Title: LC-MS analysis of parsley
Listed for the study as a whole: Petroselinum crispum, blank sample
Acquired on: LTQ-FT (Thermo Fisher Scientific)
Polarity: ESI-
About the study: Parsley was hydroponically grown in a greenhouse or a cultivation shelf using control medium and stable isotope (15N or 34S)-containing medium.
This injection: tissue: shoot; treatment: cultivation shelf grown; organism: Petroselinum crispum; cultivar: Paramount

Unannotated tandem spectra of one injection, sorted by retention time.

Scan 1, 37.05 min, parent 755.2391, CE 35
[258.839 4]
[265.987 6]
[284.112 12]
[285.322 43]
[286.244 11]
[300.174 11]
[310.187 11]
[327.300 8]
[328.156 4]
[340.208 5]
[354.077 7]
[430.952 6]
[495.432 4]
[576.312 7]
[587.479 8]
[592.193 9]
[609.242 72]
[610.292 100]
[611.323 7]
[635.175 11]
[640.701 5]
[658.351 5]
[710.526 8]
[712.363 6]
[725.467 11]
[737.886 20]
[738.510 21]
[742.063 4]

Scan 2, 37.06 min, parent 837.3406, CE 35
[353.227 16]
[390.757 21]
[435.201 40]
[438.240 15]
[481.435 20]
[483.324 100]
[491.167 18]
[510.086 22]
[544.053 23]
[554.346 22]
[588.570 19]
[645.459 16]
[648.357 15]
[650.391 15]
[651.254 23]
[661.386 29]
[669.688 14]
[672.789 26]
[674.447 16]
[690.298 26]
[776.970 17]
[788.347 16]
[791.120 22]
[793.305 86]
[794.365 54]
[800.678 22]
[818.427 31]
[819.411 42]

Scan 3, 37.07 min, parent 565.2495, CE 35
[240.997 11]
[275.334 7]
[313.028 7]
[323.387 12]
[328.990 8]
[338.150 5]
[347.358 11]
[389.322 70]
[402.227 7]
[403.072 49]
[405.181 6]
[415.210 27]
[431.019 5]
[433.273 13]
[435.226 8]
[458.985 10]
[461.481 5]
[492.334 8]
[502.693 8]
[505.245 11]
[519.302 39]
[521.366 69]
[523.436 22]
[529.447 15]
[531.474 10]
[533.140 10]
[545.586 8]
[547.340 100]

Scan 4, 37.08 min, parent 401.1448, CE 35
[124.971 4]
[151.925 6]
[159.026 2]
[161.102 19]
[162.064 2]
[190.992 3]
[233.071 8]
[240.060 2]
[249.146 4]
[269.115 100]
[270.186 30]
[293.104 10]

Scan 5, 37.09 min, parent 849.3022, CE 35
[327.133 8]
[328.027 7]
[430.805 8]
[447.288 5]
[453.253 11]
[463.273 7]
[473.574 6]
[495.182 13]
[507.286 8]
[521.727 5]
[535.035 10]
[561.216 11]
[567.255 16]
[604.707 16]
[640.379 6]
[657.418 6]
[664.284 5]
[669.214 7]
[673.513 20]
[675.375 13]
[789.513 6]
[804.455 10]
[805.626 16]
[816.376 9]
[828.465 56]
[829.433 100]
[830.515 24]
[831.485 44]

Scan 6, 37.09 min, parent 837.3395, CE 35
[361.399 12]
[373.851 23]
[427.711 24]
[435.066 28]
[483.305 49]
[507.326 13]
[532.318 16]
[563.516 12]
[573.241 19]
[591.482 11]
[636.210 44]
[661.490 14]
[675.500 17]
[690.150 47]
[705.307 14]
[709.025 29]
[715.736 13]
[738.970 18]
[773.554 15]
[776.393 25]
[777.456 21]
[793.270 35]
[795.535 43]
[800.124 11]
[807.747 14]
[818.334 100]
[819.295 62]
[820.007 19]

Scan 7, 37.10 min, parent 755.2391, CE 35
[232.231 4]
[256.324 5]
[258.185 4]
[265.108 6]
[266.993 4]
[284.198 18]
[285.189 32]
[286.046 12]
[295.232 4]
[299.041 4]
[300.256 8]
[327.076 12]
[328.208 4]
[354.250 9]
[358.126 6]
[564.850 6]
[587.215 6]
[609.225 56]
[610.318 100]
[624.365 5]
[629.237 5]
[629.913 5]
[641.636 4]
[663.259 5]
[667.914 7]
[712.063 4]
[737.691 11]
[738.594 8]

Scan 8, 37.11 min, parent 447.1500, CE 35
[401.348 19]
[402.229 72]
[403.216 100]

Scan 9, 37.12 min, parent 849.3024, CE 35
[272.029 5]
[361.188 5]
[387.258 4]
[395.304 5]
[433.237 5]
[445.070 6]
[447.215 9]
[494.255 6]
[495.353 5]
[513.138 5]
[610.117 5]
[625.413 5]
[652.554 4]
[711.093 5]
[715.899 8]
[717.637 4]
[728.571 4]
[730.209 5]
[731.269 20]
[763.448 5]
[766.621 4]
[795.589 5]
[805.279 13]
[813.395 6]
[828.332 100]
[829.323 63]
[830.535 4]
[831.379 6]

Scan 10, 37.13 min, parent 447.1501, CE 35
[401.281 13]
[402.379 19]
[403.196 100]

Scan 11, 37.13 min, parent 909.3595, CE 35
[306.157 36]
[335.147 14]
[390.869 22]
[446.206 18]
[459.179 34]
[475.496 17]
[497.364 18]
[498.416 45]
[506.222 65]
[507.132 19]
[535.382 23]
[537.543 21]
[563.343 23]
[595.048 16]
[598.796 14]
[601.169 46]
[639.077 21]
[696.216 17]
[699.694 21]
[757.211 26]
[777.269 34]
[779.533 15]
[787.785 23]
[793.416 40]
[809.568 100]
[820.365 22]
[865.446 17]
[891.179 75]

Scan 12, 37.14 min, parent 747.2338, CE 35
[284.740 5]
[301.023 22]
[343.335 6]
[345.308 3]
[361.240 3]
[391.256 3]
[401.206 100]
[402.387 2]
[422.344 5]
[433.368 7]
[441.306 2]
[519.464 2]
[571.722 2]
[591.300 3]
[594.833 2]
[605.275 3]
[657.508 5]
[660.792 2]
[672.098 4]
[702.646 9]
[711.474 4]
[717.535 5]
[729.318 12]

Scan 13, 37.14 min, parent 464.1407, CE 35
[143.145 4]
[144.990 7]
[149.045 13]
[151.105 2]
[161.037 3]
[162.102 11]
[162.875 2]
[174.998 9]
[192.150 3]
[233.246 10]
[234.041 3]
[235.058 6]
[236.257 3]
[257.094 3]
[263.050 11]
[293.890 14]
[295.163 23]
[331.139 100]
[332.229 12]
[372.974 10]
[376.466 11]
[418.386 8]
[420.916 9]
[427.261 7]
[445.380 38]
[446.265 12]

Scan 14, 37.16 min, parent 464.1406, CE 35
[143.135 2]
[148.832 5]
[158.919 3]
[160.796 34]
[171.066 6]
[191.158 4]
[221.887 5]
[233.184 3]
[233.985 3]
[237.021 3]
[272.025 4]
[278.113 3]
[285.223 3]
[293.316 3]
[294.235 8]
[295.336 12]
[331.175 100]
[332.229 2]
[348.161 2]
[374.320 2]
[376.371 2]
[417.153 8]
[418.193 8]
[419.151 2]
[427.368 2]
[445.328 52]
[446.237 4]
[447.212 4]

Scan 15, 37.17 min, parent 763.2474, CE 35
[232.966 2]
[280.946 5]
[360.305 4]
[361.287 100]
[401.008 2]
[432.217 4]
[456.986 4]
[479.181 5]
[487.739 2]
[510.961 3]
[514.548 3]
[539.274 3]
[599.170 3]
[601.096 8]
[615.105 3]
[625.478 2]
[631.634 4]
[634.735 3]
[645.321 2]
[661.378 26]
[669.628 4]
[675.099 10]
[695.228 3]
[717.336 3]
[718.669 5]
[719.433 4]
[742.377 4]
[745.288 16]

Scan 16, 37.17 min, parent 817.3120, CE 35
[285.275 8]
[354.099 27]
[355.249 100]
[371.202 70]
[401.235 50]
[414.284 14]
[461.215 19]
[515.479 7]
[555.195 6]
[605.091 9]
[612.570 7]
[621.455 9]
[640.365 7]
[644.167 7]
[679.202 16]
[685.845 7]
[690.283 10]
[703.543 7]
[727.890 14]
[736.375 8]
[737.568 6]
[756.815 6]
[767.867 8]
[771.793 9]
[773.558 24]
[784.532 8]
[798.258 16]
[799.129 40]

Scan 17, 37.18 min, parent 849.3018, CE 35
[248.987 10]
[293.140 7]
[361.336 12]
[365.196 6]
[390.166 8]
[401.169 10]
[424.312 7]
[445.495 16]
[476.252 8]
[485.415 10]
[490.282 20]
[507.581 7]
[523.211 14]
[613.976 6]
[626.464 29]
[668.382 6]
[674.165 11]
[690.399 13]
[718.246 43]
[727.991 16]
[730.334 15]
[734.675 9]
[772.238 40]
[788.195 16]
[819.246 8]
[829.397 52]
[830.436 100]
[832.728 9]

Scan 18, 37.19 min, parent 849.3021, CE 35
[361.288 20]
[402.846 13]
[422.668 23]
[445.373 30]
[461.306 24]
[465.417 13]
[542.273 19]
[543.324 26]
[626.518 12]
[630.538 41]
[647.463 32]
[670.371 26]
[695.365 20]
[718.480 48]
[719.262 19]
[720.063 21]
[743.990 24]
[758.978 13]
[760.516 27]
[788.656 40]
[805.354 14]
[806.474 41]
[815.693 13]
[828.818 15]
[829.510 100]
[830.468 41]
[831.220 26]
[832.436 42]

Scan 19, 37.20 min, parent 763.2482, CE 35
[303.374 4]
[306.139 6]
[335.163 4]
[342.390 3]
[361.217 100]
[377.214 4]
[420.139 4]
[429.134 4]
[431.436 3]
[563.409 5]
[569.543 4]
[571.119 3]
[587.353 8]
[593.220 4]
[595.237 6]
[625.495 3]
[642.863 4]
[645.519 5]
[661.310 12]
[677.441 5]
[685.502 5]
[718.516 3]
[719.473 16]
[727.326 4]
[732.209 7]
[744.423 10]
[745.378 7]
[746.575 5]

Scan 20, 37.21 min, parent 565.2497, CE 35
[389.166 4]
[519.368 100]
[521.218 30]
[529.324 9]
[535.052 3]
[547.376 23]

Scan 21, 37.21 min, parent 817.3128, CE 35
[285.154 7]
[300.212 12]
[355.208 100]
[371.166 51]
[401.307 26]
[461.157 10]
[475.090 9]
[481.775 6]
[484.415 6]
[517.126 10]
[548.485 6]
[610.105 26]
[640.476 13]
[684.349 17]
[685.354 27]
[687.149 8]
[700.512 7]
[708.820 22]
[726.535 18]
[733.304 14]
[736.239 15]
[737.492 22]
[750.242 13]
[772.237 32]
[773.411 15]
[780.434 16]
[798.559 43]
[799.363 28]

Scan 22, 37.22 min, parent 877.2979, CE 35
[306.163 13]
[327.244 10]
[355.049 13]
[399.994 8]
[426.240 13]
[441.186 14]
[461.152 14]
[463.747 9]
[470.801 8]
[475.208 100]
[521.101 9]
[537.194 10]
[563.162 19]
[609.217 13]
[675.346 18]
[684.227 12]
[701.463 17]
[715.315 11]
[719.260 7]
[730.215 8]
[736.723 10]
[744.854 9]
[771.355 13]
[791.367 10]
[833.411 72]
[841.558 10]
[857.944 10]
[859.548 14]

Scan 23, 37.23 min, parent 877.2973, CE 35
[306.181 7]
[355.124 12]
[356.248 8]
[377.183 7]
[416.121 6]
[461.557 6]
[463.250 8]
[474.350 16]
[475.409 100]
[486.690 5]
[487.352 7]
[496.296 7]
[512.423 10]
[515.435 13]
[518.522 11]
[519.473 8]
[520.238 17]
[550.569 13]
[688.946 7]
[704.231 13]
[761.605 6]
[763.394 6]
[797.550 8]
[804.120 10]
[832.349 34]
[833.519 48]
[858.493 15]
[859.456 26]

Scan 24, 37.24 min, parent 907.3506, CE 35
[402.061 31]
[403.221 23]
[435.177 49]
[444.982 15]
[474.985 18]
[485.276 29]
[506.379 100]
[507.434 53]
[523.632 14]
[568.318 49]
[572.404 19]
[573.198 28]
[579.542 15]
[581.246 25]
[585.237 37]
[613.378 17]
[638.172 16]
[675.104 15]
[699.268 80]
[710.458 21]
[733.535 39]
[777.531 26]
[792.525 27]
[823.710 21]
[864.534 68]
[873.201 43]
[889.399 42]
[891.662 35]

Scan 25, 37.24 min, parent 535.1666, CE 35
[268.876 3]
[296.942 6]
[319.124 4]
[341.261 2]
[355.360 5]
[360.286 8]
[373.177 53]
[403.372 3]
[416.221 4]
[433.235 5]
[447.204 11]
[449.138 8]
[475.320 100]
[489.391 24]
[493.262 22]
[516.520 2]
[517.650 3]

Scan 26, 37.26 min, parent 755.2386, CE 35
[355.093 100]
[401.228 11]
[610.158 4]
[712.120 2]
[713.411 3]
[738.352 3]
[739.302 2]

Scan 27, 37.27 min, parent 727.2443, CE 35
[381.202 6]
[401.096 23]
[418.300 8]
[435.303 13]
[453.383 36]
[468.313 47]
[481.264 6]
[486.436 25]
[528.387 11]
[547.511 19]
[549.399 53]
[550.443 13]
[551.375 100]
[559.112 9]
[576.312 39]
[579.333 20]
[585.606 6]
[606.806 29]
[610.930 20]
[648.757 8]
[683.493 41]
[695.292 7]
[697.543 21]
[707.670 7]
[708.519 14]
[709.555 21]

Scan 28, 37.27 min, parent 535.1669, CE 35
[192.924 2]
[287.268 3]
[341.689 4]
[353.069 9]
[355.290 18]
[373.411 66]
[415.443 14]
[417.299 4]
[475.256 100]
[491.281 6]
[493.307 63]
[501.062 3]
[505.553 5]
[517.372 5]

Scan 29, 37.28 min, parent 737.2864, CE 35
[268.015 6]
[335.077 100]
[355.313 20]
[361.320 12]
[377.173 5]
[379.390 11]
[401.049 6]
[411.918 14]
[450.134 5]
[485.286 6]
[519.324 11]
[557.353 5]
[573.482 11]
[589.442 5]
[601.258 12]
[607.323 9]
[617.302 6]
[621.317 16]
[647.070 9]
[651.127 12]
[673.319 8]
[678.051 8]
[688.504 5]
[689.216 22]
[691.549 20]
[692.510 10]
[693.363 14]
[719.320 35]

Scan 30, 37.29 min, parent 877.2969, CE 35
[343.043 23]
[361.248 32]
[371.040 13]
[373.044 26]
[461.151 21]
[475.188 100]
[513.454 12]
[520.485 36]
[627.974 21]
[635.471 13]
[724.623 13]
[737.376 22]
[745.210 23]
[746.431 26]
[749.316 23]
[777.316 13]
[784.831 17]
[787.422 30]
[791.501 40]
[792.660 16]
[795.067 22]
[810.605 18]
[827.357 21]
[833.304 19]
[834.148 32]
[841.583 20]
[859.724 40]
[860.487 98]
